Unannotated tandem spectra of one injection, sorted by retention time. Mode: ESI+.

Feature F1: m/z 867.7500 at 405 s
# ProductMz  int
849.395  100
850.375  53
413.073  44
830.230  27
722.366  23
377.039  23
575.168  21
591.272  14
701.196  14
697.366  13
831.344  13
414.090  13
359.330  12
478.099  12
789.024  11
540.772  11
848.342  11
722.513  10
707.276  10
558.963  10
370.305  10
851.457  10
806.303  9
395.092  9
852.459  9
667.272  9
848.836  9
394.922  9
619.219  9
791.085  8
274.991  8
828.053  8
814.211  8
526.990  8
520.835  8
258.963  8

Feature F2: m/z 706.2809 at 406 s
# ProductMz  int
560.287  100
628.303  49
688.265  43
689.203  42
687.253  40
463.991  34
574.897  31
412.897  28
559.147  28
670.370  27
561.222  25
659.238  23
646.335  23
559.959  21
630.178  21
678.304  20
535.991  19
398.115  19
509.616  19
394.994  19
253.117  18
602.210  18
253.897  18
321.991  18
597.272  17
622.085  17
686.431  17
228.022  16
247.928  16
479.058  16
517.085  15
398.993  15
560.418  15
501.990  15
660.235  15
649.065  14

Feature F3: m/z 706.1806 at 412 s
# ProductMz  int
561.299  100
560.240  97
687.238  42
414.866  36
686.219  34
340.084  34
499.274  33
704.241  30
259.024  29
534.334  29
537.115  28
672.897  27
347.147  27
624.335  25
439.929  24
390.803  23
374.803  23
411.053  23
546.178  22
393.991  21
423.961  20
318.869  20
615.960  20
504.147  19
582.897  19
651.334  18
419.022  17
399.108  17
196.865  17
366.022  16
398.053  16
417.178  16
675.179  15
572.097  15
670.897  14
611.304  14

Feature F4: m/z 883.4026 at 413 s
# ProductMz  int
864.425  100
865.391  86
426.917  23
881.450  21
374.959  20
283.922  19
830.389  19
841.584  17
573.053  16
866.273  16
580.931  15
783.323  15
791.525  15
853.303  14
464.022  14
785.148  13
737.482  13
472.022  13
881.264  12
863.421  11
655.022  11
707.209  11
570.336  11
555.227  11
802.457  10
717.834  10
566.297  10
801.365  10
405.866  9
881.628  9
814.304  8
842.429  8
721.334  8
628.210  8
705.397  8
568.647  8

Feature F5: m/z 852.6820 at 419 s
# ProductMz  int
706.369  100
707.396  61
398.118  26
834.396  22
833.200  17
835.248  17
708.325  16
817.219  11
443.928  11
797.308  10
835.907  10
769.366  10
560.157  10
738.144  9
765.272  8
367.147  7
674.054  7
779.366  7
305.084  7
393.803  7
671.151  7
836.390  7
703.366  7
289.914  6
709.397  6
708.610  6
552.928  6
798.110  6
827.431  6
777.428  6
835.657  6
591.337  6
332.929  6
816.356  6
609.053  5
427.897  5

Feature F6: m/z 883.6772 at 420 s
# ProductMz  int
429.064  100
591.245  35
411.068  24
737.328  15
430.070  15
865.148  13
401.004  7
365.086  6
521.193  5
451.961  5
412.049  5
430.484  5
864.461  5
384.142  4
865.478  4
327.053  4

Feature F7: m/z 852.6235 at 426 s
# ProductMz  int
706.387  100
707.382  89
834.361  38
833.272  32
708.293  30
835.469  29
835.209  28
398.069  24
808.360  24
414.866  17
791.229  17
440.812  16
709.461  15
494.834  14
761.366  14
445.241  14
493.075  14
559.165  14
833.604  14
543.155  13
560.245  13
564.084  13
836.427  13
399.129  12
407.241  12
516.303  12
509.935  12
271.084  11
800.115  11
627.085  10
769.456  10
662.221  10
360.866  9
816.178  9
580.681  9
817.271  9

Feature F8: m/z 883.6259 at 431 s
# ProductMz  int
591.262  100
864.288  91
866.286  86
429.075  83
865.329  62
699.583  58
411.078  53
429.273  53
429.997  52
867.512  47
412.031  46
381.047  41
829.147  40
881.374  39
573.116  38
573.772  35
393.049  35
841.397  33
848.280  33
643.335  27
706.279  27
656.306  26
870.272  26
715.241  25
496.959  25
395.080  25
864.722  24
286.866  24
530.866  23
645.272  23
864.967  23
737.355  22
773.367  22
617.180  22
545.991  21
368.178  21

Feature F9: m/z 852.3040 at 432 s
# ProductMz  int
706.369  100
707.446  40
833.320  29
832.117  21
834.427  21
835.268  18
397.985  17
513.042  17
815.352  15
614.803  14
817.350  14
708.362  13
834.088  13
835.425  12
399.150  11
832.992  11
834.967  9
850.401  9
493.928  9
832.270  8
833.515  8
436.954  8
797.838  8
396.933  8
571.240  8
525.119  7
743.210  7
689.115  7
487.058  7
703.366  7
620.438  7
786.991  7
429.960  7
822.452  7
593.148  6
479.116  6

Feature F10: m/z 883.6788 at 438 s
# ProductMz  int
865.103  100
737.363  74
617.030  70
864.369  64
866.361  63
655.120  53
480.890  50
874.680  47
674.035  44
673.062  43
693.120  40
838.496  37
568.366  35
556.837  35
846.473  33
847.380  31
574.045  31
339.835  29
802.362  28
469.834  27
554.016  27
429.115  26
652.209  24
268.928  24
867.486  24
617.944  24
535.709  23
803.593  23
561.054  22
721.235  22
747.210  22
557.057  22
346.897  22
411.138  22
381.335  21
803.183  21

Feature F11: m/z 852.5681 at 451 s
# ProductMz  int
706.377  100
436.889  51
707.395  45
834.391  36
398.134  32
771.323  29
708.406  28
817.460  22
796.354  22
835.347  19
834.983  18
541.172  18
587.991  16
537.053  16
437.974  16
690.834  15
526.366  15
533.053  14
361.274  14
797.237  13
676.179  13
452.991  13
680.178  13
833.242  13
509.025  13
498.983  13
792.116  13
435.084  12
768.799  12
644.055  12
714.428  12
780.771  11
249.928  11
833.906  10
693.053  10
566.634  10

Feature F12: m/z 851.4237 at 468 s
# ProductMz  int
436.976  100
437.935  25
437.207  13

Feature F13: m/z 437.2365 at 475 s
# ProductMz  int
303.004  100
406.893  27
279.959  27
207.097  22
301.991  20
304.115  13
238.904  6
239.055  5
377.177  5

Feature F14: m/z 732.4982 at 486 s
# ProductMz  int
318.108  100
715.398  24
591.151  15
319.103  14
491.986  12
300.167  10
365.053  9
569.178  9
714.395  8
615.272  8
592.275  8
619.126  7
478.959  7
713.246  7
713.446  7
716.416  6
451.084  6
616.241  6
627.178  6
658.834  5
656.178  5
513.994  5
679.191  5
472.932  5
329.984  5
458.959  5
264.975  5
571.002  5
302.959  5
685.990  4
620.119  4
432.897  4

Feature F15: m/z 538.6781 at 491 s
# ProductMz  int
521.089  100
522.061  50
477.073  25
519.065  23
382.915  14
459.015  11
441.092  9
366.963  9
520.073  9
348.984  8
479.026  6
479.909  6
304.928  5
503.158  4
475.036  4
461.025  4
363.116  4

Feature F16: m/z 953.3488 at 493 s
# ProductMz  int
539.144  100
436.956  79
537.150  30
437.968  20
540.149  20
538.103  6

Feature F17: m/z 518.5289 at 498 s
# ProductMz  int
183.944  100
500.169  65
501.185  22
184.930  5

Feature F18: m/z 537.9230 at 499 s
# ProductMz  int
519.130  100
521.064  49
520.001  27
517.008  21
459.095  20
477.053  19
261.022  18
441.866  15
497.149  14
449.203  12
322.803  12
381.056  12
282.991  12
380.872  12
329.991  11
520.226  11
503.184  11
278.835  11
440.997  10
518.428  10
291.053  8
255.084  8
415.022  8
251.896  7
308.959  7
363.959  7
375.897  7
501.115  6
458.246  6
457.928  6
348.990  5
460.043  5
474.959  5

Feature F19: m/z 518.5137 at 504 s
# ProductMz  int
500.146  100
183.954  42
501.156  34
502.136  14
457.971  10
436.928  8
276.011  8
373.023  7
481.897  7
459.147  7
235.897  6
459.897  6
505.147  5
498.084  5
470.959  4
272.897  4

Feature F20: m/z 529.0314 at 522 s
# ProductMz  int
475.193  100
265.030  53
354.022  49
468.085  45
332.991  36
509.085  35
326.147  21
513.053  18
268.990  17
427.240  11
510.829  8
380.018  6
208.986  5
512.231  5

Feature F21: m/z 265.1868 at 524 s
# ProductMz  int
176.866  100

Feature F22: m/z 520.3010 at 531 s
# ProductMz  int
183.965  100
502.165  86
431.054  28
503.173  26
185.046  8
415.059  6
432.098  5

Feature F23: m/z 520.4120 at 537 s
# ProductMz  int
502.160  100
183.913  22
503.105  21
184.939  5
431.077  4

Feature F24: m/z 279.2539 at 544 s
# ProductMz  int
207.968  100
135.043  32
121.060  29
176.959  22
149.064  22
145.011  21
190.991  20
205.007  18
169.007  15
180.989  14
107.051  13
105.119  12
188.920  11
163.044  11
208.955  9
192.834  9
219.130  9
200.933  9
177.922  8
166.918  7
123.045  7
173.105  5
172.894  5
109.081  5
137.078  5
115.012  5
148.020  5
233.126  4
152.006  4

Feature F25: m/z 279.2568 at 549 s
# ProductMz  int
207.967  100
149.008  47
134.986  40
176.965  36
121.038  33
209.002  32
191.017  22
145.060  20
159.004  19
180.951  18
131.014  16
162.988  16
205.093  16
168.987  15
181.943  12
172.972  11
109.050  9
206.850  9
151.075  9
264.009  8
166.964  8
177.959  8
111.106  8
200.946  8
107.098  7
105.005  6
167.936  6
152.969  6
185.959  5
146.897  5
219.150  5
191.898  5
102.959  4
137.072  4

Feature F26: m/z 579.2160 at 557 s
# ProductMz  int
301.023  100
340.241  23
374.804  23
562.191  15
324.741  12
363.148  11
314.991  9
340.744  9
560.293  8
577.115  7
561.214  6
341.897  6
560.897  6
377.146  5
502.929  5
300.146  4
301.958  4
269.928  4

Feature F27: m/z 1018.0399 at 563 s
# ProductMz  int
520.181  100
1000.580  38
521.195  38
676.116  33
982.404  31
389.928  30
971.086  30
433.020  30
1001.650  28
560.038  27
998.836  27
942.553  26
1001.352  26
608.151  25
822.273  24
518.130  23
980.434  21
758.461  20
677.241  20
550.303  20
298.241  19
570.272  19
379.741  19
882.334  19
999.548  18
885.023  18
915.295  17
1003.317  17
322.991  17
999.240  17
617.334  16
999.781  16
738.773  16
908.459  16
681.401  16
425.008  15

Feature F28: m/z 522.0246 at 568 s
# ProductMz  int
183.976  100
504.194  94
433.062  87
417.082  25
505.181  25
434.031  18
461.112  13
184.957  6
435.120  6

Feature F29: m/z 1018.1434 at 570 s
# ProductMz  int
520.230  100
522.204  56
521.240  31
999.732  25
981.528  24
998.522  23
433.202  22
448.037  15
1001.473  15
918.179  14
982.678  11
1002.571  10
992.366  10
536.928  10
934.484  10
379.010  9
389.024  9
775.299  9
562.055  8
837.366  8
956.464  8
890.312  8
955.553  8
504.392  8
727.748  8
1008.337  7
935.406  7
560.169  7
953.710  7
434.145  7
965.672  7
480.229  7
932.089  7
417.190  7
756.210  7
694.022  7

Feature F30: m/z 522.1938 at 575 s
# ProductMz  int
504.224  100
184.014  79
433.053  65
434.037  38
505.282  30
505.028  20
438.022  16
435.022  13
352.991  13
355.084  11
461.136  10
417.150  10
487.303  7
503.103  6
519.326  5
419.147  4

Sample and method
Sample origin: Fungi
Mass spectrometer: amaZon X
Preparation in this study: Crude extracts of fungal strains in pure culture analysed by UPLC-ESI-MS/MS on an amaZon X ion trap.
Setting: root endosphere isolate
Material: crude extract of pure fungal culture
Method: UPLC-ESI-MS/MS, amaZon X
Project: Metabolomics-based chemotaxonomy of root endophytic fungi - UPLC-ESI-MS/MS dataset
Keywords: Endophytes, Fungi
Repository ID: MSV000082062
